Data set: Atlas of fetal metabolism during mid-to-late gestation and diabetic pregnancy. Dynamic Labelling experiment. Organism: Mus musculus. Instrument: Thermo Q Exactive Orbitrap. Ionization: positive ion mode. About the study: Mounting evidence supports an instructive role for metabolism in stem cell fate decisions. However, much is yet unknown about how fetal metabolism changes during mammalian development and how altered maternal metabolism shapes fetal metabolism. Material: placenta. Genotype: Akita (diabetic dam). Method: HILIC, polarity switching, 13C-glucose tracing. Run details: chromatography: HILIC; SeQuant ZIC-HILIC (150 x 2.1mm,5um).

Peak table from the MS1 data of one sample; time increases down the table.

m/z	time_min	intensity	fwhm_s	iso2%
188.1278	22.31	3.5e3	23	-
186.0450	22.36	4.6e3	354	-
97.0762	22.36	4.3e3	167	-
199.0957	22.36	4.2e3	56	-
96.0446	22.36	3.9e3	219	-
542.8127	22.36	3.9e3	82	-
340.9144	22.36	3.6e3	23	-
298.9218	22.36	3.5e3	131	-
240.9176	22.36	2.8e3	26	-
174.1119	22.36	2.7e3	49	-
296.9249	22.42	5.7e4	398	-
196.9664	22.42	2.9e4	321	-
422.8628	22.42	1.1e4	491	-
338.8937	22.42	9.0e3	199	-
460.8209	22.42	6.4e3	36	-
264.1582	22.42	3.8e3	121	-
439.8389	22.42	3.6e3	20	-
165.0906	22.42	3.6e3	36	-
322.9039	22.42	3.3e3	26	-
201.1116	22.42	3.0e3	69	-
158.1647	22.42	2.7e3	20	-
378.8735	22.47	1.6e4	189	-
400.8552	22.47	1.2e4	36	-
200.9498	22.47	8.6e3	118	-
278.9269	22.47	7.0e3	176	-
99.0442	22.47	5.7e3	211	-
297.9245	22.47	5.5e3	341	-
278.9142	22.47	5.3e3	176	-
466.8260	22.47	4.9e3	19	-
80.0249	22.47	4.8e3	558	-
212.1169	22.47	3.9e3	29	-
382.8437	22.47	3.6e3	36	-
85.0763	22.47	3.0e3	65	-
271.2255	22.47	3.0e3	20	-
218.9480	22.53	4.5e4	59	-
213.0938	22.53	2.7e4	43	-
362.8963	22.53	1.6e4	39	-
300.8963	22.53	1.6e4	39	-
196.0799	22.53	1.4e4	320	-
360.8628	22.53	1.1e4	180	-
444.8451	22.53	8.0e3	46	-
344.8860	22.53	6.3e3	23	-
550.8098	22.53	5.7e3	33	-
544.8037	22.53	4.0e3	33	-
98.0714	22.53	4.0e3	39	-
300.9089	22.53	3.9e3	42	-
111.0917	22.53	3.4e3	78	-
184.0633	22.53	3.2e3	62	-
462.8547	22.53	2.9e3	16	-
240.9296	22.58	1.2e4	33	-
88.0396	22.58	8.5e3	255	-
322.8781	22.58	8.3e3	33	-
366.8680	22.58	7.5e3	29	-
422.8370	22.58	6.7e3	26	-
240.9425	22.58	5.5e3	26	-
528.8270	22.58	3.8e3	13	-
103.0584	22.58	3.4e3	36	-
151.0749	22.58	3.4e3	69	-
266.8959	22.58	2.7e3	13	-
188.1750	22.64	7.9e3	108	-
284.9193	22.64	7.7e3	53	-
306.9006	22.64	7.3e3	29	-
388.8494	22.64	7.2e3	23	-
488.8084	22.64	4.6e3	20	-
572.7899	22.64	4.6e3	16	-
472.8315	22.64	4.1e3	16	-
280.1202	22.64	3.9e3	49	-
200.9380	22.64	3.3e3	26	-
290.8829	22.69	8.8e3	30	-
262.9117	22.69	6.0e3	23	-
124.0966	22.69	4.7e3	444	-
346.8932	22.69	4.6e3	16	-
494.8133	22.69	4.3e3	13	-
212.0620	22.69	3.7e3	16	-
450.8500	22.69	3.3e3	20	-
280.9347	22.69	3.3e3	16	-
151.0862	22.69	2.9e3	23	-
212.0854	22.74	4.3e4	92	-
286.9271	22.74	1.7e4	26	-
142.0052	22.74	1.3e4	75	-
352.8985	22.74	6.6e3	20	-
484.8390	22.74	6.5e3	33	-
316.9037	22.74	6.3e3	70	-
412.8657	22.74	5.2e3	13	-
393.4424	22.74	5.1e3	16	-
312.9061	22.74	4.7e3	16	-
356.8542	22.74	4.5e3	26	-
143.0699	22.74	4.2e3	494	-
478.8345	22.74	4.0e3	36	-
126.0659	22.74	3.8e3	72	-
72.0448	22.80	6.5e3	249	-
100.9791	22.80	6.5e3	65	-
584.7989	22.80	5.7e3	16	-
484.8934	22.80	5.7e3	33	-
351.4513	22.80	5.3e3	13	-
531.8138	22.80	5.3e3	13	-
467.9854	22.80	4.6e3	13	-
418.8702	22.80	4.2e3	16	-
423.9594	22.80	4.2e3	23	-
94.0653	22.80	4.2e3	535	-
486.8368	22.86	6.9e4	20	-
424.8627	22.86	5.7e4	20	-
658.7723	22.86	4.2e4	16	-
592.8002	22.86	4.1e4	23	-
508.8451	22.86	3.6e4	20	-
530.8266	22.86	3.6e4	23	-
614.8087	22.86	3.5e4	20	-
592.8265	22.86	3.2e4	20	-
435.8536	22.86	2.9e4	23	-
393.8628	22.86	2.5e4	13	-
636.7909	22.86	2.3e4	23	-
466.8401	22.86	2.0e4	13	-
654.8268	22.86	1.7e4	23	-
698.7635	22.86	1.6e4	13	-
720.7726	22.86	1.5e4	13	-
413.8581	22.86	1.5e4	13	-
519.8365	22.86	1.4e4	13	-
488.8355	22.86	1.2e4	13	-
605.7905	22.86	1.2e4	13	-
583.8087	22.86	1.1e4	10	-
360.8768	22.86	9.9e3	23	-
89.0712	22.86	8.4e3	206	-
358.8910	22.86	8.1e3	17	-
404.4332	22.86	5.2e3	17	-
143.9844	22.86	5.2e3	39	-
97.0398	22.86	4.8e3	252	-
102.0551	22.91	5.8e4	134	-
212.0862	22.91	3.7e4	23	-
541.8176	22.91	2.6e4	13	-
698.7904	22.91	2.5e4	13	-
252.9275	22.91	2.5e4	16	-
499.8268	22.91	2.0e4	13	-
570.8449	22.91	1.8e4	20	-
782.7724	22.91	1.8e4	13	-
742.7536	22.91	1.2e4	13	-
354.8936	22.91	7.4e3	17	-
539.8453	22.91	7.4e3	13	-
87.0556	22.91	6.1e3	213	-
128.9442	22.91	5.7e3	54	-
184.9193	22.91	4.3e3	49	-
180.9634	22.96	5.5e4	67	-
128.9483	22.96	5.2e4	16	-
206.9426	22.96	1.4e4	50	-
144.9926	22.96	1.4e4	117	-
272.9141	22.96	7.8e3	60	-
157.0855	22.96	5.9e3	548	-
166.9745	23.02	7.3e4	23	-
353.2055	23.02	7.3e4	13	-
234.1843	23.02	7.1e4	13	-
220.1324	23.02	6.8e4	10	-
319.2828	23.02	6.6e4	10	-
199.1687	23.02	6.4e4	13	-
400.2424	23.02	5.5e4	17	-
161.0956	23.02	5.2e4	13	-
296.9249	23.02	5.0e4	13	-
193.1331	23.02	4.2e4	20	-
107.0703	23.02	4.2e4	33	-
313.1743	23.02	3.6e4	23	-
151.0960	23.02	3.5e4	13	-
294.2051	23.02	3.3e4	10	-
198.0003	23.02	3.2e4	17	-
111.1168	23.02	3.2e4	20	-
286.2729	23.02	3.1e4	10	-
415.2094	23.02	3.0e4	10	-
375.1872	23.02	2.9e4	13	-
233.9667	23.02	2.8e4	20	-
327.0065	23.02	2.7e4	13	-
283.1642	23.02	2.7e4	17	-
335.1949	23.02	2.7e4	13	-
196.9664	23.02	2.7e4	17	-
406.2205	23.02	2.4e4	13	-
212.1637	23.02	2.4e4	13	-
315.2517	23.02	2.4e4	10	-
227.1998	23.02	2.4e4	10	-
428.2024	23.02	2.2e4	13	-
177.1269	23.02	2.2e4	13	-
370.2320	23.02	2.0e4	13	-
249.1840	23.02	2.0e4	23	-
329.0036	23.02	2.0e4	17	-
256.0580	23.02	1.9e4	30	-
313.1890	23.02	1.8e4	10	-
195.1222	23.02	1.7e4	30	-
219.9822	23.02	1.6e4	17	-
233.1890	23.02	1.5e4	13	-
139.1113	23.02	1.2e4	216	-
335.1560	23.02	1.2e4	23	-
213.1840	23.02	1.2e4	23	-
178.9557	23.02	1.1e4	26	-
191.1636	23.02	1.1e4	23	-
230.9156	23.02	9.9e3	13	-
235.1687	23.02	9.5e3	59	-
98.9843	23.02	9.4e3	17	-
143.1062	23.02	9.0e3	387	-
158.1171	23.02	8.8e3	26	-
195.9822	23.02	8.5e3	20	-
283.2618	23.02	8.4e3	13	-
185.1531	23.02	8.2e3	33	-
169.1218	23.02	8.2e3	59	-
127.9694	23.02	6.9e3	23	-
144.9817	23.07	8.2e4	20	-
